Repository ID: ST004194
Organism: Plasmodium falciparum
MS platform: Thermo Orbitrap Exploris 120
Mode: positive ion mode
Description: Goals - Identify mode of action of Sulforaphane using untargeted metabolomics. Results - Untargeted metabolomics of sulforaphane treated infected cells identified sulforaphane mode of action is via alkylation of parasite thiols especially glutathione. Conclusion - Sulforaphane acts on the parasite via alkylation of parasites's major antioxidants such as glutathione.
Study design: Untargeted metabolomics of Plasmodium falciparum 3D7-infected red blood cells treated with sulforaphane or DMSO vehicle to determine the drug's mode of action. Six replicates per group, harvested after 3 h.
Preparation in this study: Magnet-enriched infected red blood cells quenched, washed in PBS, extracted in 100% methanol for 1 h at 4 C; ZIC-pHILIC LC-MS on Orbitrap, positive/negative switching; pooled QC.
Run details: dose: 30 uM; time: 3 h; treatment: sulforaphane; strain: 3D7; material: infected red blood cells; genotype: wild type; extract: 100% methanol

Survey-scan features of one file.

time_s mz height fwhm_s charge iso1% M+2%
705 250.051 6.7e5 18 - - -
705 782.568 4.7e5 24 1 66 -
705 446.323 3.0e5 25 - - -
705 377.620 2.7e5 11 - - -
706 521.163 2.2e6 13 1 16 13
706 74.096 1.9e6 71 - - -
706 616.177 1.6e6 22 1 36 -
706 724.570 1.2e6 31 1 46 -
706 432.307 7.8e5 29 1 28 -
706 597.161 6.3e5 8 - - -
706 175.119 4.3e5 21 - - -
706 232.095 4.2e5 13 - - -
706 132.102 3.1e5 60 - - -
706 453.317 2.9e5 4 - - -
706 87.092 2.4e5 54 - - -
706 457.266 2.3e5 8 - - -
706 180.105 2.3e5 65 - - -
707 340.273 6.1e5 30 - - -
707 231.105 4.7e5 9 - - -
707 422.172 3.2e5 19 - - -
707 213.178 2.9e5 25 - - -
707 732.251 2.9e5 13 - - -
708 453.327 8.5e5 28 1 16 -
708 340.249 7.3e5 25 2 38 -
708 191.066 5.6e5 12 - - -
708 231.092 5.2e5 6 - - -
708 227.169 3.9e5 26 - - -
708 396.219 3.7e5 37 - - -
708 348.773 2.7e5 29 - - -
708 275.061 2.5e5 9 - - -
708 415.619 2.5e5 8 - - -
708 810.599 2.4e5 20 - - -
708 307.212 2.4e5 28 - - -
709 102.128 4.0e5 7 - - -
709 215.175 3.6e5 53 - - -
709 229.182 3.6e5 11 - - -
709 454.848 2.7e5 21 - - -
710 340.275 4.8e5 5 - - -
710 235.092 3.1e5 13 - - -
710 91.095 2.3e5 47 - - -
711 227.168 3.6e5 16 - - -
712 445.165 1.9e6 15 1 17 10
712 89.071 1.3e6 47 - - -
712 185.990 1.1e6 12 - - -
712 164.008 7.8e5 14 - - -
712 112.087 7.5e5 55 - - -
712 327.009 6.0e5 8 - - -
712 453.317 3.6e5 19 - - -
712 186.124 3.1e5 62 - - -
712 305.027 2.8e5 9 - - -
712 158.165 2.4e5 53 - - -
712 395.215 1.8e6 37 - - -
712 207.972 1.3e6 12 - - -
712 276.196 1.2e6 48 - - -
712 247.965 9.6e5 13 - - -
712 621.384 5.0e5 30 - - -
712 370.973 4.1e5 9 - - -
712 392.955 3.4e5 7 - - -
712 465.337 2.6e5 38 - - -
712 679.543 2.4e5 28 - - -
712 243.170 2.3e5 37 - - -
713 610.233 5.7e5 11 1 25 -
713 353.929 5.6e5 11 - - -
713 348.991 4.8e5 9 - - -
713 656.253 4.4e5 13 - - -
713 410.769 3.7e5 11 2 39 -
714 333.169 3.3e5 12 - - -
714 319.272 2.6e5 22 - - -
714 229.182 2.6e5 16 - - -
714 401.140 2.5e5 16 - - -
715 313.937 6.6e5 11 - - -
715 195.123 2.3e5 59 - - -
716 324.059 8.8e5 12 - - -
716 340.273 5.7e5 14 2 51 -
716 352.701 3.1e5 18 - - -
716 277.199 2.9e5 38 - - -
717 146.980 7.0e5 46 - - -
717 400.148 7.0e5 15 - - -
717 89.107 4.9e5 26 - - -
717 76.076 2.6e5 24 - - -
718 424.279 2.3e5 24 - - -
719 319.072 9.8e5 12 - - -
719 176.103 8.1e5 11 - - -
719 106.086 6.0e5 64 - - -
719 76.039 4.4e5 12 - - -
720 341.054 3.1e5 10 - - -
721 502.251 9.4e5 12 1 27 -
721 380.875 5.7e5 9 - - -
721 446.846 5.3e5 8 - - -
721 146.165 3.9e5 48 - - -
721 635.399 3.8e5 39 - - -
721 405.200 2.7e5 43 - - -
721 613.182 2.4e5 27 - - -
722 464.334 1.4e6 32 2 59 -
722 144.982 1.7e6 47 - - -
722 130.159 5.2e5 48 - - -
722 389.132 5.0e5 14 - - -
722 130.097 4.7e5 43 - - -
722 486.839 2.4e5 6 - - -
722 552.811 2.3e5 8 - - -
